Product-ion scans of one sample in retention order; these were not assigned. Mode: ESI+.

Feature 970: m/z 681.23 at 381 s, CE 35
#Peak m/z	Abundance
565.30	5
564.45	16
504.43	27
503.79	11
500.68	77
499.99	8
486.65	25
384.92	5
338.88	8
324.83	100
306.69	5
288.94	4

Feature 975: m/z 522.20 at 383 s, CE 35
#Peak m/z	Abundance
504.42	53
503.41	7
486.69	29
324.89	100
324.20	13
288.82	5

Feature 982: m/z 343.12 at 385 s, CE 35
#Peak m/z	Abundance
326.01	7
324.96	100
324.33	30
288.71	11
163.04	4

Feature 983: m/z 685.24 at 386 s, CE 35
#Peak m/z	Abundance
522.77	13
503.97	32
430.25	20
429.03	100
340.85	13
324.10	23

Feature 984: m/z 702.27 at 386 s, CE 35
#Peak m/z	Abundance
683.75	53
666.78	100
461.97	46
428.80	77

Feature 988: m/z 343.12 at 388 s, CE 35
#Peak m/z	Abundance
326.04	9
324.95	100
324.16	17
289.84	5
288.89	6

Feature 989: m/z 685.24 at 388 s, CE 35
#Peak m/z	Abundance
666.39	100
504.50	28
429.97	82
429.20	48
358.63	10
342.96	10
342.05	24
340.94	13
325.96	80
258.71	21
223.08	8

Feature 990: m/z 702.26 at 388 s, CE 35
#Peak m/z	Abundance
685.39	46
503.90	100

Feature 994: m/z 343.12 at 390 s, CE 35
#Peak m/z	Abundance
325.88	5
324.80	100
288.74	9
196.17	24
148.28	5

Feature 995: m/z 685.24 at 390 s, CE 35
#Peak m/z	Abundance
667.36	17
648.43	20
505.06	29
486.14	21
430.00	18
429.06	100
371.95	33
355.94	18
341.13	32

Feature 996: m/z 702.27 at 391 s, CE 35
#Peak m/z	Abundance
668.40	100
494.49	79
392.31	28
360.11	31
267.12	24

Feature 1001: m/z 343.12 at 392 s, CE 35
#Peak m/z	Abundance
326.04	5
324.93	91
324.31	33
288.84	9
196.08	100
148.17	28
147.04	4

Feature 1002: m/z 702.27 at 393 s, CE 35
#Peak m/z	Abundance
685.41	60
684.39	38
666.88	100
666.05	33
530.97	46
404.62	81
396.05	26
343.06	47
223.24	20

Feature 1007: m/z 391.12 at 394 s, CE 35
#Peak m/z	Abundance
196.26	100

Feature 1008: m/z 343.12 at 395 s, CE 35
#Peak m/z	Abundance
324.94	55
324.25	13
196.06	100
148.21	33
147.37	9

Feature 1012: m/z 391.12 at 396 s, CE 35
#Peak m/z	Abundance
196.09	100

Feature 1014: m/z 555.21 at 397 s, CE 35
#Peak m/z	Abundance
537.30	18
536.59	23
396.83	15
393.10	30
375.98	24
375.25	59
374.12	16
372.19	5
357.42	22
356.34	7
306.62	5
277.04	9
213.02	13
196.11	100

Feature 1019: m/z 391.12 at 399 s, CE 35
#Peak m/z	Abundance
262.09	13
196.07	100

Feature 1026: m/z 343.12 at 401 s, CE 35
#Peak m/z	Abundance
328.13	11
325.12	95
324.51	46
301.84	9
297.00	21
294.92	7
289.22	8
280.54	7
262.20	11
258.70	7
196.21	100
163.16	7
148.08	78
130.04	6

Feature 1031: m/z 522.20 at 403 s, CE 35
#Peak m/z	Abundance
504.62	100
503.59	11
486.73	34
485.63	5
342.90	24
342.03	6
324.79	41
288.68	4

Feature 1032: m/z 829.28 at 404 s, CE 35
#Peak m/z	Abundance
810.80	62
720.74	20
601.12	46
540.60	100
485.40	29

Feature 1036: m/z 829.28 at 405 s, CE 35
#Peak m/z	Abundance
649.41	100
505.55	58
342.49	19

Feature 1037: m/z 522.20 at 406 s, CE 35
#Peak m/z	Abundance
504.72	100
503.98	35
486.73	38
485.89	7
450.68	7
342.85	24
341.99	6
325.01	45
324.22	11
288.55	4

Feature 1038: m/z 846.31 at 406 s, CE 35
#Peak m/z	Abundance
815.66	100
648.72	29
486.95	23
324.65	5

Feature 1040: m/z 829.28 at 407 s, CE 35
#Peak m/z	Abundance
810.73	70
810.06	14
666.66	9
648.90	39
648.25	18
504.76	9
503.93	5
486.62	100
485.70	10
324.98	65
324.30	11

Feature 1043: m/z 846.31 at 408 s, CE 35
#Peak m/z	Abundance
648.76	34
486.94	100

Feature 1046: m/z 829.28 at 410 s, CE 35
#Peak m/z	Abundance
810.84	76
810.09	19
666.72	7
648.85	51
648.19	18
647.17	5
504.24	9
486.67	100
485.80	20
324.95	77
324.34	13
288.80	6
270.87	4

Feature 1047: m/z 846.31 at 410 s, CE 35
#Peak m/z	Abundance
829.04	38
828.29	37
486.62	100
281.14	86

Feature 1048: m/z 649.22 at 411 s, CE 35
#Peak m/z	Abundance
630.31	5
486.71	70
325.00	100
324.34	38
306.91	8
289.03	23
246.95	5

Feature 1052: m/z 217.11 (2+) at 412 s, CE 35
#Peak m/z	Abundance
370.23	5
305.27	7
304.22	50
286.19	5
209.28	23
208.63	100
185.73	44
175.17	12
152.69	31
130.03	55
84.13	6

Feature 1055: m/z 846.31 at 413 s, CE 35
#Peak m/z	Abundance
786.03	80
685.23	36
418.08	100

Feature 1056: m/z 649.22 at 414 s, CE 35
#Peak m/z	Abundance
515.20	7
486.86	35
486.18	29
324.75	100
288.98	6

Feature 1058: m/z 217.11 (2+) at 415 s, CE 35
#Peak m/z	Abundance
370.16	5
305.23	6
304.20	47
286.13	4
209.27	19
208.59	100
185.69	37
175.12	11
152.74	29
130.03	52

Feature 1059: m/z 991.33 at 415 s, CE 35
#Peak m/z	Abundance
973.26	100

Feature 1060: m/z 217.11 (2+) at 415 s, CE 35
#Peak m/z	Abundance
370.17	5
305.28	5
304.20	47
286.17	5
208.70	100
185.72	36
175.18	10
152.69	27
130.01	47

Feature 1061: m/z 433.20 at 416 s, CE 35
#Peak m/z	Abundance
415.22	50
304.19	100
286.19	6
175.14	11

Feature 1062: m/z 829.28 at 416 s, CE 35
#Peak m/z	Abundance
811.09	60
667.07	100
504.30	86

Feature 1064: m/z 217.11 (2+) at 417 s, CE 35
#Peak m/z	Abundance
370.17	5
305.25	7
304.22	45
286.23	5
208.74	100
185.74	38
175.14	9
152.71	27
130.05	48
84.24	4

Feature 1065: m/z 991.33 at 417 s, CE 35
#Peak m/z	Abundance
862.19	100
699.37	49

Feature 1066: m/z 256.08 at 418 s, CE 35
#Peak m/z	Abundance
124.12	100

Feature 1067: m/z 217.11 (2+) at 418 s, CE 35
#Peak m/z	Abundance
370.19	7
305.27	7
304.19	54
286.19	5
209.19	16
208.58	100
200.19	6
185.71	40
175.15	11
152.72	32
130.03	53
84.10	5

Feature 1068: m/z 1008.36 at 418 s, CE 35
#Peak m/z	Abundance
927.61	100
921.15	68
863.31	17
758.28	49
677.27	31
671.20	91
648.65	90

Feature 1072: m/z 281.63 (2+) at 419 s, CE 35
#Peak m/z	Abundance
304.22	8
273.13	17
250.21	6
217.13	100
208.62	9
185.74	5
130.07	5

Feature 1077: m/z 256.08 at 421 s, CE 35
#Peak m/z	Abundance
124.12	100

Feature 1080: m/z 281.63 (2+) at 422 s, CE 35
#Peak m/z	Abundance
304.21	6
273.08	17
250.18	6
217.15	100
208.68	8
130.13	5

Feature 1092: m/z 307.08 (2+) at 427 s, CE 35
#Peak m/z	Abundance
538.16	15
484.12	69
466.21	4
409.14	16
381.04	8
355.13	100
298.60	84
289.07	23
275.60	44
269.56	32
242.72	32
130.08	89

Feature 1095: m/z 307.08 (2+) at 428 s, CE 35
#Peak m/z	Abundance
538.14	16
484.12	66
409.16	16
381.18	7
355.11	100
298.53	87
289.13	21
288.51	7
275.56	50
272.19	4
269.61	35
243.21	6
242.60	28
130.08	89

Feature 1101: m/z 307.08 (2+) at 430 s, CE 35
#Peak m/z	Abundance
538.22	15
484.06	55
409.14	13
381.07	7
355.08	100
298.51	77
289.00	32
288.37	7
275.59	42
272.12	5
269.65	35
242.67	26
130.07	79

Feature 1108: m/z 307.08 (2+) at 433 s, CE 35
#Peak m/z	Abundance
538.11	13
485.08	5
484.14	62
409.05	13
381.18	7
355.10	100
298.49	80
288.97	70
275.58	52
269.66	35
260.86	6
245.14	6
242.70	29
130.08	81

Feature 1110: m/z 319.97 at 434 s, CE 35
#Peak m/z	Abundance
277.94	100

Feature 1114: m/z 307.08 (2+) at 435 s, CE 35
#Peak m/z	Abundance
538.19	20
484.24	59
409.08	14
381.09	7
356.08	6
355.11	100
298.63	90
289.03	100
275.60	52
270.87	7
269.66	22
245.18	9
242.61	26
130.12	94

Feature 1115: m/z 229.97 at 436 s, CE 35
#Peak m/z	Abundance
211.83	16
189.07	5
186.21	14
184.01	100
167.99	49
157.85	23
140.07	5
114.00	18

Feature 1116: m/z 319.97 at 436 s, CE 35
#Peak m/z	Abundance
277.96	100

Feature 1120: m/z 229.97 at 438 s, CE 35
#Peak m/z	Abundance
212.00	12
211.28	5
188.93	4
186.22	12
185.59	4
183.96	100
168.02	50
157.91	20
140.09	6
114.13	20

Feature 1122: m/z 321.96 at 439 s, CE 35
#Peak m/z	Abundance
277.92	100

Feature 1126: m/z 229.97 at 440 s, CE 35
#Peak m/z	Abundance
211.99	12
201.88	4
185.94	13
183.97	100
168.02	47
157.81	20
142.16	4
140.16	6
114.02	20

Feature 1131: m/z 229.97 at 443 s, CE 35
#Peak m/z	Abundance
211.95	12
185.94	14
183.96	100
168.06	49
157.81	19
142.07	5
140.03	5
114.08	20

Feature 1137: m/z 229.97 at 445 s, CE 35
#Peak m/z	Abundance
211.91	14
201.78	4
188.97	5
186.00	12
183.98	100
168.01	47
158.02	16
142.14	7
140.06	6
114.09	20

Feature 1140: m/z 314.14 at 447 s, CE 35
#Peak m/z	Abundance
296.86	74
296.04	41
286.14	6
279.23	8
278.56	17
272.92	7
135.01	100
117.16	8
114.22	5

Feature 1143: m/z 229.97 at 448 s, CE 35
#Peak m/z	Abundance
211.86	17
186.12	11
184.00	100
168.01	49
157.85	22
142.08	5
140.10	5
113.98	21

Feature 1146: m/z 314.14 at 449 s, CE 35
#Peak m/z	Abundance
296.66	100
295.44	13
286.05	13
278.82	21
278.02	7
135.04	97
117.15	11

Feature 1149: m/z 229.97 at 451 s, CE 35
#Peak m/z	Abundance
212.05	13
189.00	4
186.15	9
184.00	100
167.98	45
157.92	19
142.19	5
140.02	5
114.01	19

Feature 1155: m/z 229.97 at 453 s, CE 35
#Peak m/z	Abundance
211.76	15
189.04	4
186.00	12
183.99	100
168.06	43
157.82	19
140.09	5
114.10	19

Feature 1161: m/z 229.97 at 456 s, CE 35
#Peak m/z	Abundance
211.95	12
188.86	4
186.09	10
183.99	100
168.01	49
157.93	21
140.03	5
113.99	18

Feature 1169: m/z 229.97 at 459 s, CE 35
#Peak m/z	Abundance
211.98	11
211.30	4
188.95	5
185.96	10
183.95	100
167.99	48
157.92	19
140.11	6
114.07	19

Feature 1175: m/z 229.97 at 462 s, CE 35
#Peak m/z	Abundance
211.92	13
186.09	9
183.98	100
167.99	50
157.90	21
140.09	5
114.02	19

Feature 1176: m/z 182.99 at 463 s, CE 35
#Peak m/z	Abundance
142.00	100
139.11	5

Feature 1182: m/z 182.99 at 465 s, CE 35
#Peak m/z	Abundance
141.96	100
138.99	6

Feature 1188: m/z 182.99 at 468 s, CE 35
#Peak m/z	Abundance
141.95	100
139.09	5

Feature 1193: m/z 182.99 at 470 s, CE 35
#Peak m/z	Abundance
141.97	100
139.02	5

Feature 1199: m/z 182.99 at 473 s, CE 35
#Peak m/z	Abundance
165.10	5
141.96	100
139.16	5

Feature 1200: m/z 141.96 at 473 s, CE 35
#Peak m/z	Abundance
113.97	12
98.04	100

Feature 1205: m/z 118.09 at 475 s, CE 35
#Peak m/z	Abundance
72.16	100

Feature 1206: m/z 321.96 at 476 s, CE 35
#Peak m/z	Abundance
277.96	100

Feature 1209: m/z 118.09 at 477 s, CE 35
#Peak m/z	Abundance
72.14	100

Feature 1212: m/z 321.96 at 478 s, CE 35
#Peak m/z	Abundance
277.91	100

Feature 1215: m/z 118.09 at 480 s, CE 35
#Peak m/z	Abundance
72.15	100

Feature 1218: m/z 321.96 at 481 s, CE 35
#Peak m/z	Abundance
277.91	100

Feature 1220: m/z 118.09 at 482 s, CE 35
#Peak m/z	Abundance
72.15	100

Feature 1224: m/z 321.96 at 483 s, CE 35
#Peak m/z	Abundance
277.98	100

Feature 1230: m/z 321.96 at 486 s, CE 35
#Peak m/z	Abundance
277.92	100

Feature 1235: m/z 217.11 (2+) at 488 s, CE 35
#Peak m/z	Abundance
370.28	4
304.20	52
286.25	5
208.66	100
185.71	36
175.15	12
152.63	25
130.01	51

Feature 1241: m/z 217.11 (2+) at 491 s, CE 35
#Peak m/z	Abundance
370.19	5
304.15	52
286.19	5
208.63	100
185.69	38
175.17	12
152.73	28
144.02	5
130.17	39
129.56	8
84.13	5

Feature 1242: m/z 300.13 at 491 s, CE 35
#Peak m/z	Abundance
282.84	100
281.57	9
121.15	95
103.17	15

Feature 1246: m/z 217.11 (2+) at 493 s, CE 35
#Peak m/z	Abundance
370.15	5
304.14	50
286.26	6
208.58	100
198.99	4
185.64	37
175.22	10
152.68	24
130.09	48

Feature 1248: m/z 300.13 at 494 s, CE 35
#Peak m/z	Abundance
282.79	84
282.08	20
121.08	100
103.18	16

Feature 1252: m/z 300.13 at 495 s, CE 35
#Peak m/z	Abundance
282.97	85
282.22	35
281.02	4
121.07	100
103.12	17

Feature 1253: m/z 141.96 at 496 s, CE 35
#Peak m/z	Abundance
114.03	10
98.04	100

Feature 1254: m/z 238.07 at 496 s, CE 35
#Peak m/z	Abundance
222.94	25
222.23	4
220.03	100
202.10	23

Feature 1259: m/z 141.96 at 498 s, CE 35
#Peak m/z	Abundance
114.03	10
98.01	100

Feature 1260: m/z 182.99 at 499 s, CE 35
#Peak m/z	Abundance
141.96	100
139.02	5

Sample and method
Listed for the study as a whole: Physcomitrium patens, blank sample
Instrument: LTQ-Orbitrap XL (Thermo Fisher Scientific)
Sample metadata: treatment: control; organism: Physcomitrium patens; tissue: gametophore; strain: Gransden
Study: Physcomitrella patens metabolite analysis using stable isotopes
